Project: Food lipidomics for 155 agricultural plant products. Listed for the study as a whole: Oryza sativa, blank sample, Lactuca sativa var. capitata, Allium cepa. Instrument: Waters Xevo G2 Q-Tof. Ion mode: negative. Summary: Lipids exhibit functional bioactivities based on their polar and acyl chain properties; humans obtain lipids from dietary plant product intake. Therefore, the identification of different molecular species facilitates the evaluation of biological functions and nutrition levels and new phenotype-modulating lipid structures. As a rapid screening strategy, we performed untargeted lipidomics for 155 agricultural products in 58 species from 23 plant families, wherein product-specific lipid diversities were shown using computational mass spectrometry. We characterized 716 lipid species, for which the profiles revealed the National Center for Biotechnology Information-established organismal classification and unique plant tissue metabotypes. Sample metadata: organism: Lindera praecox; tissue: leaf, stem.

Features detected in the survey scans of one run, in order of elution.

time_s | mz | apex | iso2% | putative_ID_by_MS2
259 | 917.618 | 1.7e3 | - |
259 | 100.933 | 1.3e3 | - |
259 | 842.560 | 1.2e3 | - |
259 | 819.549 | 9.1e2 | - |
260 | 849.573 | 3.9e3 | 29 |
260 | 839.544 | 3.3e3 | - |
260 | 176.843 | 1.7e3 | - |
260 | 967.500 | 1.2e3 | - |
260 | 467.445 | 1.2e3 | - |
261 | 671.459 | 1.6e3 | - |
261 | 180.839 | 1.4e3 | - |
261 | 465.433 | 1.3e3 | - |
261 | 967.514 | 1.2e3 | - |
261 | 693.455 | 1.0e3 | - |
261 | 740.521 | 4.2e3 | - |
261 | 472.419 | 1.7e3 | - |
261 | 670.451 | 9.9e2 | - |
261 | 804.555 | 8.6e2 | - |
262 | 811.559 | 1.7e3 | - |
262 | 775.548 | 1.3e3 | - |
262 | 828.574 | 7.2e3 | 18 |
262 | 158.974 | 1.0e3 | - |
262 | 670.460 | 9.7e2 | - |
263 | 481.425 | 1.2e3 | - |
263 | 531.440 | 8.6e2 | - |
263 | 816.552 | 4.1e3 | - |
263 | 789.530 | 2.7e3 | 57 |
264 | 799.557 | 1.1e4 | 17 |
264 | 443.350 | 1.1e3 | - |
264 | 728.519 | 1.2e3 | - |
264 | 838.576 | 9.1e2 | - |
265 | 669.449 | 1.7e3 | - |
266 | 989.640 | 2.1e3 | 24 |
267 | 1066.493 | 4.4e3 | - |
268 | 968.504 | 6.6e3 | 44 |
268 | 716.525 | 1.2e3 | - |
269 | 951.511 | 3.0e5 | 42 |
269 | 965.527 | 7.5e3 | 58 |
269 | 1095.379 | 9.0e2 | - |
270 | 1065.489 | 4.5e3 | - |
270 | 941.489 | 2.2e3 | 56 |
270 | 952.797 | 1.5e3 | - |
272 | 433.369 | 3.0e3 | - |
272 | 1067.491 | 2.9e3 | - |
272 | 990.534 | 2.4e3 | - |
272 | 989.539 | 1.5e3 | - |
272 | 1002.529 | 9.5e2 | - |
273 | 971.508 | 1.2e3 | - |
274 | 815.551 | 8.4e2 | - |
274 | 825.573 | 2.8e3 | - |
274 | 844.645 | 9.4e2 | - |
274 | 827.582 | 8.5e2 | - |
275 | 804.576 | 4.2e3 | 17 |
275 | 515.432 | 1.5e3 | - |
275 | 842.564 | 1.3e3 | - |
275 | 672.464 | 1.1e3 | - |
276 | 669.451 | 1.6e3 | - |
276 | 826.573 | 1.5e3 | - |
276 | 1011.532 | 3.6e3 | 54 |
276 | 847.624 | 1.7e3 | - |
276 | 863.622 | 1.2e3 | - |
276 | 846.635 | 2.1e3 | - |
276 | 800.626 | 1.4e3 | - |
276 | 693.450 | 1.1e3 | - |
276 | 851.589 | 1.4e3 | - |
276 | 670.456 | 9.7e2 | - |
277 | 819.649 | 9.6e2 | - |
277 | 743.541 | 2.3e3 | - |
277 | 836.603 | 1.1e3 | - |
277 | 831.593 | 2.0e3 | - |
277 | 1015.652 | 9.6e2 | 27 |
278 | 742.538 | 4.3e3 | - |
278 | 800.618 | 1.2e3 | - |
278 | 843.646 | 1.5e3 | - |
278 | 505.427 | 1.5e3 | - |
278 | 523.391 | 1.1e3 | - |
279 | 695.467 | 1.7e3 | - |
279 | 539.447 | 4.8e3 | 10 |
279 | 495.478 | 1.7e3 | - |
279 | 845.669 | 1.3e3 | - |
279 | 830.593 | 4.8e3 | - |
280 | 801.567 | 3.4e3 | - |
280 | 803.573 | 1.2e3 | - |
280 | 791.544 | 8.5e2 | - |
281 | 801.575 | 3.6e3 | - |
281 | 818.568 | 1.7e3 | - |
281 | 696.471 | 9.3e2 | - |
281 | 367.357 | 1.6e4 | 6 |
281 | 542.458 | 3.5e3 | - |
281 | 581.527 | 3.4e3 | - |
281 | 802.568 | 2.4e3 | - |
281 | 803.560 | 9.0e2 | - |
282 | 840.577 | 2.3e3 | - |
283 | 991.643 | 9.1e2 | - |
284 | 1273.870 | 4.3e3 | - |
284 | 1275.870 | 2.4e3 | - |
284 | 951.512 | 7.0e4 | 43 |
284 | 1065.488 | 4.5e3 | 54 |
284 | 990.531 | 2.0e3 | 48 |
284 | 493.464 | 1.9e3 | - |
284 | 965.530 | 1.7e3 | 55 |
285 | 968.500 | 5.5e3 | 44 |
285 | 955.508 | 3.6e3 | - |
285 | 941.490 | 2.1e3 | 72 |
285 | 989.536 | 1.2e3 | - |
286 | 941.478 | 2.0e3 | 73 |
288 | 994.504 | 9.0e2 | - |
290 | 860.646 | 2.1e4 | 16 | C47H90NO12-
290 | 814.641 | 1.4e4 | 17 |
290 | 850.618 | 9.2e3 | 42 | C46H89ClNO10-
290 | 877.637 | 7.9e3 | - |
290 | 974.625 | 3.5e3 | - |
290 | 845.663 | 1.6e3 | - |
290 | 500.444 | 9.0e2 | - |
291 | 846.670 | 1.5e3 | - |
293 | 471.383 | 4.0e3 | - |
293 | 912.613 | 8.5e2 | - |
293 | 802.554 | 1.2e3 | - |
294 | 100.930 | 1.7e3 | - |
295 | 463.450 | 2.0e3 | - |
295 | 507.442 | 3.8e3 | - |
295 | 472.387 | 8.5e2 | - |
295 | 517.423 | 9.8e2 | - |
296 | 871.681 | 1.1e3 | - |
296 | 508.447 | 1.1e3 | - |
296 | 843.598 | 1.9e3 | - |
296 | 100.932 | 1.4e3 | - |
296 | 381.373 | 1.2e3 | - |
296 | 854.589 | 1.9e3 | - |
296 | 599.505 | 1.1e3 | - |
297 | 935.519 | 2.8e3 | 60 |
297 | 672.468 | 1.2e3 | - |
298 | 832.608 | 3.2e3 | 45 |
298 | 844.600 | 1.3e3 | - |
298 | 109.037 | 8.8e2 | - |
298 | 859.625 | 2.8e3 | 20 |
299 | 796.632 | 1.9e3 | - |
299 | 956.620 | 1.1e3 | - |
300 | 531.443 | 1.0e3 | - |
301 | 461.400 | 1.0e4 | - | C30H53O3-
301 | 996.708 | 1.4e3 | - |
302 | 545.458 | 1.4e3 | - |
302 | 875.673 | 1.9e3 | - |
303 | 828.662 | 1.5e3 | 15 |
304 | 874.668 | 3.3e3 | - |
304 | 891.659 | 1.9e3 | - |
304 | 864.634 | 2.0e3 | - |
305 | 843.602 | 9.7e2 | - |
305 | 953.529 | 1.9e3 | 77 |
305 | 551.422 | 1.2e3 | - |
305 | 971.520 | 1.1e3 | - |
306 | 843.592 | 1.2e3 | - |
306 | 868.650 | 1.2e3 | - |
306 | 100.933 | 1.1e3 | - |
307 | 969.520 | 2.7e3 | 56 |
307 | 847.683 | 1.2e3 | - |
307 | 671.466 | 2.7e3 | - |
307 | 969.526 | 2.3e3 | 66 |
307 | 597.479 | 9.8e2 | - |
308 | 695.465 | 1.4e3 | - |
308 | 669.449 | 1.3e3 | - |
308 | 158.975 | 1.2e3 | - |
308 | 596.454 | 1.1e3 | - |
308 | 485.400 | 1.1e3 | - |
308 | 533.458 | 5.2e3 | 8 |
308 | 693.449 | 1.5e3 | - |
309 | 971.533 | 1.5e3 | - |
309 | 857.613 | 9.4e2 | - |
309 | 626.546 | 8.6e2 | - |
310 | 868.611 | 2.9e3 | - |
310 | 599.511 | 9.8e2 | - |
310 | 609.558 | 3.2e3 | - |
310 | 570.491 | 1.8e3 | - |
310 | 856.611 | 1.6e3 | - |
310 | 543.443 | 1.1e3 | - |
311 | 883.537 | 1.9e3 | - |
311 | 873.700 | 8.7e2 | - |
312 | 395.388 | 7.6e3 | - |
313 | 1287.923 | 9.2e3 | 71 |
315 | 927.507 | 3.0e3 | 50 |
315 | 989.512 | 1.2e3 | - |
315 | 1082.412 | 1.0e3 | - |
315 | 981.533 | 8.8e2 | - |
316 | 937.534 | 3.8e5 | 43 |
316 | 951.549 | 1.1e4 | 39 |
317 | 888.678 | 3.6e3 | 17 |
317 | 988.566 | 1.0e3 | - |
318 | 954.529 | 6.6e3 | 37 |
318 | 1051.513 | 4.5e3 | 67 |
318 | 976.551 | 2.0e3 | 48 |
318 | 878.654 | 1.1e3 | - |
320 | 842.673 | 1.8e3 | - |
320 | 975.559 | 1.4e3 | - |
320 | 905.674 | 1.1e3 | - |
322 | 492.492 | 9.8e2 | - |
322 | 700.613 | 1.4e3 | - |
322 | 625.518 | 8.8e2 | - |
324 | 499.416 | 6.6e4 | 7 |
324 | 535.473 | 8.0e3 | 5 |
324 | 491.483 | 4.1e3 | - |
